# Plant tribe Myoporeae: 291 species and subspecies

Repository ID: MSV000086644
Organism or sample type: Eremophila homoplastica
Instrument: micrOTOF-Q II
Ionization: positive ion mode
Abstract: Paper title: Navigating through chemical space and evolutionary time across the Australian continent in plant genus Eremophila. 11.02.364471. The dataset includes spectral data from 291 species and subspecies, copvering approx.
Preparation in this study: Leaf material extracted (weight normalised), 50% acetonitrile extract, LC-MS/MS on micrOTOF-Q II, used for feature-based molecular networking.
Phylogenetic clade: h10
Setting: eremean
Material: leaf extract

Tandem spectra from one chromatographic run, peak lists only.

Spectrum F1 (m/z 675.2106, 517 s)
348.0781,20%;
347.0779,100%;
330.1733,5%;
329.1609,21%;
312.1566,5%;
311.1512,20%;
293.1368,11%;
168.1156,6%;
167.1077,45%;
150.1002,5%;
149.0978,53%;
121.1022,5%;
81.0688,17%

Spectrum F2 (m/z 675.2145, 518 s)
348.0799,17%;
347.0781,100%;
330.1627,5%;
329.1589,27%;
311.1475,18%;
294.1297,4%;
293.1359,10%;
167.1068,49%;
150.1005,5%;
149.0981,56%;
145.0462,5%;
127.0449,4%;
121.1032,8%;
81.0706,30%

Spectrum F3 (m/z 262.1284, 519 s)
178.0914,4%;
165.0586,11%;
139.1003,7%;
124.0765,29%;
105.0720,6%;
91.0567,4%;
83.0498,100%

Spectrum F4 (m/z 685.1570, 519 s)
348.0861,6%;
347.0811,18%;
339.1104,10%;
321.0896,12%;
207.0646,8%;
195.0709,4%;
178.0620,12%;
177.0558,100%;
145.0294,5%

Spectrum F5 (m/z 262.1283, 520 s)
165.0551,6%;
139.1011,17%;
124.0761,28%;
105.0695,5%;
96.0803,4%;
84.0548,5%;
83.0499,100%;
81.0342,4%;
79.0543,6%

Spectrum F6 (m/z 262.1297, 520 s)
220.1323,7%;
165.0558,7%;
139.1006,32%;
125.0817,6%;
124.0768,58%;
119.0492,4%;
112.0756,6%;
105.0694,7%;
96.0827,7%;
91.0571,5%;
83.0496,100%;
79.0556,10%

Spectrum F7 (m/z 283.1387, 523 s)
165.0908,8%;
153.0911,19%;
149.0953,36%;
135.1032,8%;
121.1031,6%;
121.0645,6%;
111.0431,9%;
107.0842,9%;
105.0667,6%;
95.0540,10%;
85.0659,30%;
84.0560,14%;
83.0503,100%;
81.0728,9%

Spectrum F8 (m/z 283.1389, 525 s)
163.0764,9%;
154.0912,9%;
153.0913,84%;
135.0796,20%;
111.0426,11%;
107.0868,18%;
97.0662,14%;
97.0256,10%;
95.0482,8%;
85.0648,100%;
83.0486,53%;
81.0699,17%;
79.0544,10%;
57.0729,15%

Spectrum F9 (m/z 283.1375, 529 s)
193.0874,12%;
163.0756,11%;
153.0893,59%;
135.0815,19%;
119.0829,13%;
111.0450,11%;
109.0641,17%;
107.0837,25%;
105.0707,11%;
97.0659,15%;
95.0513,28%;
93.0691,27%;
85.0658,100%;
83.0501,51%

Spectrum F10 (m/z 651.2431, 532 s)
472.7319,5%;
370.1904,5%;
369.1117,14%;
351.1098,4%;
267.1551,4%;
257.1035,4%;
208.0692,13%;
207.0685,100%;
175.0333,6%;
147.1522,5%;
83.0516,10%

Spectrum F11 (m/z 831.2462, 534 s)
677.2156,5%;
462.1486,6%;
461.1552,6%;
354.1444,5%;
353.1239,12%;
335.1180,6%;
334.1461,4%;
310.1168,5%;
309.0980,5%;
208.0754,6%;
207.0657,100%;
163.0392,25%;
137.0603,5%;
111.0503,5%

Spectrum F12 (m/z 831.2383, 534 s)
531.1551,11%;
462.1509,5%;
461.2509,4%;
461.1822,9%;
461.1273,8%;
353.1185,8%;
333.1001,9%;
325.0914,5%;
309.0989,6%;
307.0874,6%;
208.0696,11%;
207.1687,5%;
207.0666,100%;
163.0405,16%

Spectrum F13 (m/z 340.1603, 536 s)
209.0839,13%;
191.0706,10%;
181.0862,6%;
163.0740,12%;
145.0650,6%;
137.0565,9%;
117.0749,5%;
84.0529,10%;
83.0497,100%

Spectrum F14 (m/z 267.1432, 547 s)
165.1020,6%;
151.1140,19%;
147.0823,11%;
128.0583,7%;
127.0394,19%;
119.0855,27%;
105.0756,7%;
99.0424,6%;
93.0720,9%;
85.0644,21%;
83.0473,11%;
82.0355,6%;
81.0657,8%;
81.0336,100%

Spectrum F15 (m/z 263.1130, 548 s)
199.1157,14%;
149.0628,9%;
147.0809,19%;
135.0826,9%;
133.0638,10%;
123.0809,15%;
119.0884,13%;
111.0475,11%;
107.0853,12%;
105.0734,18%;
95.0870,10%;
93.0682,15%;
91.0545,12%;
83.0497,100%

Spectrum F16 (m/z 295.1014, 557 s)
196.0677,8%;
195.0671,100%;
162.1056,9%;
159.0459,14%;
150.0604,7%;
149.0626,33%;
131.0486,14%;
121.1077,7%;
121.0646,34%;
105.0708,74%;
103.0517,22%;
93.0689,17%;
83.0474,12%;
79.0511,11%

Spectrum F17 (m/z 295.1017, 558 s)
195.0660,100%;
177.0560,13%;
159.0467,14%;
149.0588,46%;
139.0359,9%;
133.0619,25%;
131.0461,11%;
121.0643,48%;
106.0726,12%;
105.0713,78%;
103.0539,26%;
93.0708,39%;
83.0520,15%;
79.0525,10%

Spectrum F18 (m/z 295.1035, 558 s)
196.0674,14%;
195.0689,100%;
177.0568,11%;
149.0622,34%;
139.0399,16%;
131.0503,21%;
122.0667,12%;
121.0669,58%;
106.0743,16%;
105.0699,98%;
103.0554,23%;
93.0700,28%;
91.0521,15%;
83.0134,11%

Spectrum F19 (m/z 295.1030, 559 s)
196.0681,10%;
195.0653,100%;
177.0559,10%;
159.0450,10%;
149.0603,32%;
139.0360,6%;
133.0645,7%;
131.0509,17%;
121.0639,27%;
107.0504,6%;
105.0695,59%;
103.0577,8%;
93.0701,17%;
79.0524,7%

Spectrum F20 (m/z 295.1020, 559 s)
196.0694,10%;
195.0650,100%;
177.0539,10%;
159.0448,12%;
150.0644,11%;
149.0627,40%;
133.0637,12%;
131.0513,12%;
121.0642,60%;
105.0707,57%;
103.0538,11%;
93.0718,36%;
83.0600,7%;
79.0557,7%

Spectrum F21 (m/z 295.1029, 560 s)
196.0673,21%;
195.0666,100%;
177.0547,13%;
150.0674,8%;
149.0605,31%;
139.0449,9%;
133.0638,16%;
131.0515,18%;
121.0666,49%;
107.0481,8%;
106.0735,8%;
105.0714,58%;
93.0713,26%;
83.0472,9%

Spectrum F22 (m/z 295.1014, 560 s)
196.0714,32%;
195.0683,100%;
177.0511,16%;
159.0477,15%;
149.0631,43%;
139.0391,12%;
133.0620,15%;
132.0512,12%;
131.0490,14%;
121.0668,56%;
105.0710,86%;
93.0711,28%;
83.0123,15%;
79.0534,11%

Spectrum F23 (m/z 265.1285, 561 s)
151.0745,8%;
149.0951,23%;
147.0806,8%;
145.0650,7%;
133.0644,6%;
128.0452,5%;
127.0413,10%;
107.0864,6%;
105.0674,20%;
93.0685,8%;
91.0511,6%;
84.0508,10%;
83.0498,100%;
81.0340,43%

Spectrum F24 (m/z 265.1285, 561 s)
149.0977,38%;
127.0385,13%;
123.0799,5%;
119.0883,9%;
111.0459,7%;
105.0708,6%;
95.0889,5%;
93.0693,6%;
91.0520,8%;
84.0518,7%;
83.0496,100%;
81.0724,6%;
81.0332,76%;
79.0547,6%

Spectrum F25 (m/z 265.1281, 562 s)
149.0976,37%;
127.0390,12%;
121.0651,4%;
117.0692,5%;
105.0727,6%;
84.0544,6%;
83.0497,100%;
81.0340,57%;
79.0539,5%

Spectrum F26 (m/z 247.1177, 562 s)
150.0998,9%;
149.0974,82%;
145.0712,13%;
131.0916,12%;
121.0679,13%;
119.0861,14%;
117.0733,9%;
109.0637,10%;
107.0868,11%;
105.0688,27%;
93.0706,18%;
91.0543,25%;
83.0494,100%;
79.0555,14%

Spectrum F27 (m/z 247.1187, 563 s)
159.1151,9%;
149.0981,79%;
147.0798,7%;
131.0893,9%;
129.0666,7%;
121.0625,7%;
117.0690,12%;
109.0645,8%;
107.0860,11%;
105.0717,13%;
93.0711,8%;
91.0544,18%;
83.0491,100%;
79.0552,7%

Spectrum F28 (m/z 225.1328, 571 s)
207.1897,8%;
127.0796,16%;
89.9378,5%;
84.0476,12%;
83.0493,100%

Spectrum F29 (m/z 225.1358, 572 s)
147.0454,6%;
127.0775,13%;
84.0521,13%;
83.0779,6%;
83.0501,100%;
81.0714,5%

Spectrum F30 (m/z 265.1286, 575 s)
168.0767,6%;
167.0712,35%;
149.0944,6%;
149.0617,11%;
147.0669,4%;
125.0615,21%;
121.0676,26%;
107.0524,5%;
99.0767,4%;
93.0716,12%;
83.0493,100%;
81.0340,7%;
79.0557,19%

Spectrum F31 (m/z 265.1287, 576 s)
167.0727,34%;
149.0595,7%;
125.0593,23%;
121.0649,22%;
107.0509,8%;
93.0708,15%;
84.0520,6%;
83.0495,100%;
79.0541,26%

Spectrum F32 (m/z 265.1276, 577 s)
167.0697,35%;
149.0595,11%;
125.0600,24%;
121.0659,20%;
107.0500,9%;
93.0697,15%;
84.0522,7%;
83.0497,100%;
79.0547,19%

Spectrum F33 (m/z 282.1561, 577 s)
168.0768,7%;
167.0708,94%;
149.0622,9%;
125.0587,23%;
121.0659,30%;
107.0472,6%;
93.0712,12%;
83.0494,100%;
79.0546,26%

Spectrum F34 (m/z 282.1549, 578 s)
168.0782,10%;
167.0700,91%;
149.0601,15%;
125.0595,21%;
121.0642,29%;
93.0716,8%;
84.0535,5%;
83.0492,100%;
79.0541,16%

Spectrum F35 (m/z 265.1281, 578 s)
167.0709,41%;
149.0603,10%;
125.0601,23%;
121.0657,24%;
107.0498,9%;
93.0702,17%;
84.0524,6%;
83.0495,100%;
79.0546,23%

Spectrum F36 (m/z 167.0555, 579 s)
125.0843,9%;
125.0590,11%;
121.0677,8%;
108.0552,5%;
107.0507,41%;
105.0487,8%;
97.0626,5%;
95.0491,10%;
93.0726,21%;
91.0558,29%;
83.0494,18%;
81.0706,6%;
79.0543,100%;
77.0385,73%

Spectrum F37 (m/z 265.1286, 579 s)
168.0736,4%;
167.0714,36%;
149.0608,9%;
125.0607,26%;
121.0661,25%;
107.0496,10%;
93.0708,15%;
84.0534,4%;
83.0494,100%;
79.0546,23%

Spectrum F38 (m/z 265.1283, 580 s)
167.0713,36%;
149.0613,9%;
125.0602,24%;
121.0653,25%;
107.0492,9%;
93.0702,15%;
84.0520,5%;
83.0494,100%;
79.0545,24%

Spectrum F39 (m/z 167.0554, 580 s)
125.0609,11%;
121.0592,12%;
111.0041,6%;
107.0507,40%;
105.0451,7%;
95.0483,8%;
93.0733,28%;
91.0538,30%;
83.0492,24%;
81.0680,8%;
80.0597,10%;
79.0554,100%;
78.0418,7%;
77.0394,58%

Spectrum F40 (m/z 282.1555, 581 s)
168.0763,7%;
167.0709,86%;
149.0588,16%;
125.0607,19%;
121.0659,24%;
107.0489,8%;
93.0700,13%;
84.0535,5%;
83.0495,100%;
79.0541,16%

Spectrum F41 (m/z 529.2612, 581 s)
265.1450,23%;
168.0744,11%;
167.0715,100%;
83.0492,23%

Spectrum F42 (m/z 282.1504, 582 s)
168.0726,8%;
167.0721,70%;
149.0625,12%;
125.0581,20%;
121.0659,22%;
107.0494,7%;
93.0716,9%;
84.0525,5%;
83.0495,100%;
79.0551,15%

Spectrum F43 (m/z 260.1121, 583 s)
218.1198,33%;
200.1016,13%;
177.0760,16%;
176.1053,19%;
176.0724,40%;
160.0778,15%;
158.0633,10%;
137.0833,24%;
132.0854,18%;
130.0666,17%;
129.0669,15%;
120.0797,15%;
110.0572,18%;
83.0499,100%

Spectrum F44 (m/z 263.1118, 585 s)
167.0691,24%;
149.0591,7%;
125.0600,12%;
121.0658,16%;
107.0479,4%;
93.0721,9%;
83.0495,100%;
79.0544,17%

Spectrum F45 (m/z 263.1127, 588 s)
171.0433,10%;
167.0712,23%;
149.0677,5%;
147.0736,11%;
145.1014,5%;
125.0586,14%;
121.0653,19%;
107.0484,11%;
105.0714,7%;
97.0261,4%;
93.0721,9%;
91.0512,6%;
83.0502,100%;
79.0556,20%

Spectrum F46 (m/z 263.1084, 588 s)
171.0439,6%;
167.0705,26%;
165.0973,4%;
149.0623,8%;
147.0830,4%;
125.0573,22%;
121.0643,23%;
107.0875,8%;
93.0727,12%;
91.0539,4%;
84.0650,6%;
83.0496,100%;
79.0560,9%

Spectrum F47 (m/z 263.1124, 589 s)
171.0440,4%;
167.0684,22%;
125.0600,8%;
121.0671,11%;
105.0691,8%;
95.0879,8%;
93.0708,12%;
91.0534,6%;
83.0491,100%;
81.0306,4%;
79.0550,15%

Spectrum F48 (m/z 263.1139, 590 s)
197.0889,5%;
167.0684,15%;
135.0890,5%;
133.0905,5%;
125.0589,21%;
121.0666,11%;
107.0841,10%;
95.0865,15%;
93.0705,14%;
91.0538,9%;
83.0503,100%;
79.0556,22%;
77.0374,6%;
69.0360,6%

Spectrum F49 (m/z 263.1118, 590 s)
179.0699,5%;
167.0720,14%;
163.0796,5%;
149.0611,7%;
125.0616,6%;
121.0666,7%;
119.0489,4%;
107.0842,8%;
95.0880,5%;
93.0685,6%;
91.0608,6%;
83.0491,100%;
79.0554,21%

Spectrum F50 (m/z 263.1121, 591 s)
167.0749,10%;
147.0805,8%;
133.0634,7%;
125.0592,11%;
123.0787,6%;
121.0651,12%;
107.0886,9%;
105.0714,10%;
95.0866,6%;
93.0696,14%;
91.0538,14%;
83.0496,100%;
79.0541,14%;
77.0392,8%

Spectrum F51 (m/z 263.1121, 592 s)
179.0694,6%;
167.0724,14%;
147.0740,7%;
135.0804,5%;
125.0612,11%;
121.0655,5%;
107.0510,5%;
105.0699,7%;
95.0850,9%;
93.0713,12%;
91.0567,5%;
84.0532,5%;
83.0492,100%;
79.0572,11%

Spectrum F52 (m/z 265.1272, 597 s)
167.0715,30%;
149.0631,5%;
137.0939,4%;
125.0610,16%;
121.0639,11%;
107.0513,6%;
93.0712,10%;
83.0495,100%;
79.0543,16%

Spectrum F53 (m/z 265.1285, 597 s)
167.0726,24%;
149.0600,4%;
125.0606,15%;
121.0658,12%;
93.0712,9%;
84.0527,6%;
83.0493,100%;
79.0549,14%

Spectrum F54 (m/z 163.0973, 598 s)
108.0535,6%;
107.0506,100%;
95.0485,6%;
91.0565,10%;
79.0528,11%;
77.0386,12%;
67.0552,5%

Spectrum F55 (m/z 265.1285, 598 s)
167.0719,26%;
125.0606,17%;
121.0643,16%;
107.0498,4%;
93.0703,8%;
84.0532,6%;
83.0496,100%;
79.0552,14%

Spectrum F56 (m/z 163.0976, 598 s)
119.0847,4%;
109.1008,7%;
108.0551,4%;
107.0490,100%;
91.0539,8%;
79.0527,13%;
77.0373,5%;
67.0538,12%

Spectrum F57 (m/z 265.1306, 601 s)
167.0716,29%;
149.0574,5%;
125.0614,15%;
121.0657,16%;
93.0701,8%;
83.0497,100%;
79.0544,16%

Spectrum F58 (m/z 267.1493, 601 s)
167.0713,21%;
149.0834,5%;
149.0598,4%;
125.0585,10%;
123.0821,4%;
121.0640,16%;
107.0545,5%;
93.0713,10%;
84.0524,11%;
83.0487,100%;
79.0546,12%;
77.0383,6%

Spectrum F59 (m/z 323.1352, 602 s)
247.1799,6%;
245.1194,7%;
224.0861,7%;
199.1118,6%;
191.0819,5%;
179.0671,6%;
163.0812,12%;
150.1002,8%;
149.0979,37%;
136.0882,10%;
133.0637,10%;
107.0842,6%;
83.0801,6%;
83.0495,100%

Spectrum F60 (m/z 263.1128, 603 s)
185.0960,4%;
167.0703,19%;
149.1035,13%;
147.0840,4%;
135.0834,5%;
125.0602,15%;
121.0661,12%;
119.0872,4%;
105.0705,5%;
93.0693,14%;
91.0556,5%;
83.0499,100%;
79.0546,14%

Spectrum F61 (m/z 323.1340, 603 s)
263.1260,10%;
217.1182,8%;
189.0541,7%;
157.1055,5%;
156.1093,8%;
150.0994,12%;
149.0983,58%;
135.0778,8%;
134.0678,7%;
109.0286,10%;
107.0870,7%;
105.0691,6%;
91.0560,7%;
83.0491,100%

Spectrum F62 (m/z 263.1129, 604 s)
167.0719,15%;
163.0899,5%;
149.0961,17%;
135.0788,6%;
133.0645,6%;
127.0384,5%;
125.0590,12%;
121.0661,10%;
107.0924,5%;
105.0692,6%;
91.0544,6%;
83.0489,100%;
79.0560,7%;
69.0707,6%

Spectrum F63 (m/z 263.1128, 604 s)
167.0687,8%;
150.0980,5%;
149.0967,19%;
136.0896,6%;
135.0824,5%;
123.0458,5%;
121.0651,7%;
119.0852,10%;
107.0867,8%;
105.0704,10%;
95.0839,8%;
93.0701,12%;
83.0495,100%;
79.0558,7%

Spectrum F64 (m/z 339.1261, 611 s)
279.1210,7%;
261.1136,17%;
205.0502,12%;
177.0570,14%;
171.1224,6%;
153.0109,7%;
150.1023,18%;
149.0975,100%;
147.1172,6%;
135.0801,7%;
131.0812,9%;
107.0882,7%;
84.0522,8%;
83.0498,82%

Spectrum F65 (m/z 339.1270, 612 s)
279.1207,6%;
261.1117,9%;
243.1095,7%;
223.0575,6%;
215.1113,8%;
201.0542,6%;
197.0895,6%;
177.0560,10%;
150.1087,8%;
149.0967,100%;
147.0839,7%;
145.1110,7%;
137.0632,7%;
83.0497,85%

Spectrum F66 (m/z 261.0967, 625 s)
161.0608,18%;
156.0936,16%;
151.0767,15%;
149.1010,10%;
147.0462,13%;
145.0656,11%;
131.0860,10%;
131.0524,14%;
123.0817,18%;
117.0704,11%;
105.0710,26%;
95.0870,100%;
83.0487,59%;
67.0542,17%

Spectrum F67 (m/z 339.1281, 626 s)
261.1140,21%;
247.1186,6%;
233.1404,7%;
215.1101,10%;
205.0482,7%;
177.0542,15%;
169.1051,10%;
150.0993,16%;
149.0963,91%;
136.0910,6%;
121.0677,7%;
91.0564,7%;
84.0541,6%;
83.0494,100%

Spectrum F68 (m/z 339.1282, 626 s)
261.1118,16%;
233.1135,6%;
215.1081,11%;
177.0601,9%;
164.0875,7%;
150.0999,16%;
149.0971,84%;
149.0560,6%;
135.0799,16%;
121.1039,8%;
107.0963,6%;
84.0529,7%;
83.0492,100%;
81.0687,7%

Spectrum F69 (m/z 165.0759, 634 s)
119.0875,31%;
117.0709,9%;
115.0544,10%;
105.0726,17%;
104.0689,7%;
103.0539,11%;
93.0710,9%;
92.0588,11%;
91.0539,100%;
81.0691,52%;
81.0307,10%;
79.0540,55%;
78.0450,8%;
77.0387,24%

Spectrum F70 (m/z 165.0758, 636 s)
147.0786,12%;
119.0863,31%;
117.0716,17%;
105.0682,21%;
104.0623,21%;
103.0546,19%;
93.0715,7%;
91.0553,100%;
81.0698,55%;
80.0611,8%;
79.0545,71%;
77.0395,25%;
67.0570,7%;
65.0379,9%

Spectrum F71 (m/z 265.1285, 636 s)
166.0957,14%;
165.0920,100%;
148.0866,14%;
147.0813,70%;
119.0865,96%;
105.0683,14%;
101.0583,10%;
93.0735,18%;
91.0544,29%;
83.0485,83%;
81.0689,44%;
79.0549,28%;
73.0270,12%;
67.0561,11%

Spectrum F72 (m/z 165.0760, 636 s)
147.0806,10%;
119.0865,38%;
117.0701,22%;
105.0696,18%;
104.0649,13%;
103.0550,13%;
93.0692,10%;
92.0575,7%;
91.0547,100%;
81.0699,56%;
80.0597,9%;
79.0546,65%;
77.0384,24%;
67.0555,10%

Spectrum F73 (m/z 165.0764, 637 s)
147.0792,8%;
119.0860,28%;
117.0707,19%;
115.0530,8%;
105.0696,18%;
104.0623,15%;
103.0542,16%;
93.0705,13%;
91.0543,100%;
81.0706,59%;
80.0601,9%;
79.0541,66%;
77.0382,36%;
65.0382,9%

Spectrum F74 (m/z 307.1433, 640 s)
247.1296,19%;
201.1304,10%;
191.0682,10%;
183.1146,10%;
157.0954,7%;
150.0979,12%;
149.0977,100%;
147.0923,9%;
145.0672,7%;
122.1112,7%;
121.0998,8%;
119.0868,9%;
105.0691,10%;
83.0487,76%

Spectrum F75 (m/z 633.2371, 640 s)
544.4623,5%;
369.1332,10%;
330.1847,5%;
329.1359,8%;
248.1304,6%;
208.0716,9%;
207.0664,100%;
84.0512,5%;
83.0491,30%

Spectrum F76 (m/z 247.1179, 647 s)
149.0976,100%;
145.0626,10%;
141.0698,7%;
135.0787,8%;
131.0856,7%;
117.0707,13%;
109.0622,9%;
107.0890,7%;
105.0706,20%;
97.0285,9%;
93.0694,13%;
91.0540,24%;
83.0505,82%;
79.0524,9%

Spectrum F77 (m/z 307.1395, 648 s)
247.1346,13%;
159.0813,4%;
150.1004,10%;
149.0980,71%;
147.0806,5%;
145.0664,5%;
93.0702,4%;
84.0534,6%;
83.0498,100%

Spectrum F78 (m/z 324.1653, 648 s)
248.1387,6%;
247.1357,23%;
150.1001,6%;
149.0981,53%;
84.0530,7%;
83.0499,100%

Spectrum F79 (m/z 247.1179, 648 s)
150.1006,14%;
149.0979,78%;
135.0834,8%;
131.0868,8%;
129.0671,6%;
121.0650,8%;
119.0871,8%;
117.0712,12%;
109.0658,10%;
107.0857,10%;
105.0717,9%;
93.0720,9%;
91.0542,16%;
83.0499,100%

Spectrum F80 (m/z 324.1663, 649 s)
248.1379,7%;
247.1355,32%;
209.0812,4%;
201.1303,4%;
191.0714,8%;
183.1189,4%;
163.0779,4%;
150.1012,11%;
149.0971,86%;
145.0668,5%;
93.0719,4%;
84.0524,6%;
83.0498,100%

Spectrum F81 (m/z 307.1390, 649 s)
247.1348,15%;
191.0716,4%;
150.1008,9%;
149.0972,100%;
147.0811,4%;
145.0649,6%;
135.0819,4%;
119.0862,4%;
107.0859,5%;
84.0529,5%;
83.0497,85%

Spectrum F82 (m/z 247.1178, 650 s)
150.1016,9%;
149.0968,94%;
135.0806,10%;
131.0865,10%;
121.0659,9%;
119.0867,7%;
117.0709,12%;
109.0664,7%;
107.0867,11%;
105.0702,16%;
93.0702,13%;
91.0548,18%;
83.0495,100%;
79.0545,10%

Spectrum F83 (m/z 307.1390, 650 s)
247.1345,15%;
150.1004,11%;
149.0974,100%;
145.0650,6%;
135.0816,4%;
131.0859,5%;
119.0860,4%;
107.0857,4%;
105.0702,4%;
83.0498,82%

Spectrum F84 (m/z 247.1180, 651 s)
150.1009,10%;
149.0969,100%;
135.0799,8%;
131.0869,8%;
121.0660,8%;
119.0865,8%;
117.0706,12%;
109.0650,8%;
107.0861,11%;
105.0701,19%;
93.0711,13%;
91.0544,18%;
83.0497,98%;
79.0545,10%

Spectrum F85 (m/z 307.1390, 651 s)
247.1346,16%;
150.1015,9%;
149.0973,100%;
147.0825,5%;
145.0662,5%;
135.0812,4%;
131.0861,4%;
119.0860,5%;
105.0710,4%;
93.0703,4%;
84.0533,4%;
83.0496,78%

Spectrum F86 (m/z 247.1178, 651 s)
150.1005,9%;
149.0971,99%;
145.0667,8%;
131.0852,10%;
121.0655,6%;
119.0856,8%;
117.0709,13%;
109.0657,8%;
107.0860,11%;
105.0706,16%;
93.0713,10%;
91.0543,17%;
83.0495,100%;
79.0544,11%

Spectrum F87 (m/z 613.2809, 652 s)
307.1556,19%;
248.1381,16%;
247.1347,100%;
229.1218,5%;
209.0813,13%;
191.0716,6%;
149.0966,13%;
83.0492,13%

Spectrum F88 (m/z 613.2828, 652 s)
307.1562,19%;
248.1380,15%;
247.1341,100%;
229.1213,5%;
209.0826,14%;
191.0715,7%;
149.0969,12%;
83.0500,11%

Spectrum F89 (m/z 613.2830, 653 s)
307.1570,16%;
248.1378,17%;
247.1339,100%;
229.1245,6%;
209.0823,13%;
191.0717,7%;
149.0966,13%;
83.0489,14%

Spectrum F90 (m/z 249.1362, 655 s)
150.1010,15%;
149.0971,68%;
145.0679,7%;
131.0846,11%;
121.1004,8%;
117.0718,15%;
109.0653,8%;
105.0704,16%;
97.0293,8%;
93.0704,16%;
91.0539,21%;
84.0526,11%;
83.0494,100%;
79.0550,7%

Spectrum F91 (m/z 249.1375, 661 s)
149.0948,12%;
84.0527,10%;
83.0496,100%
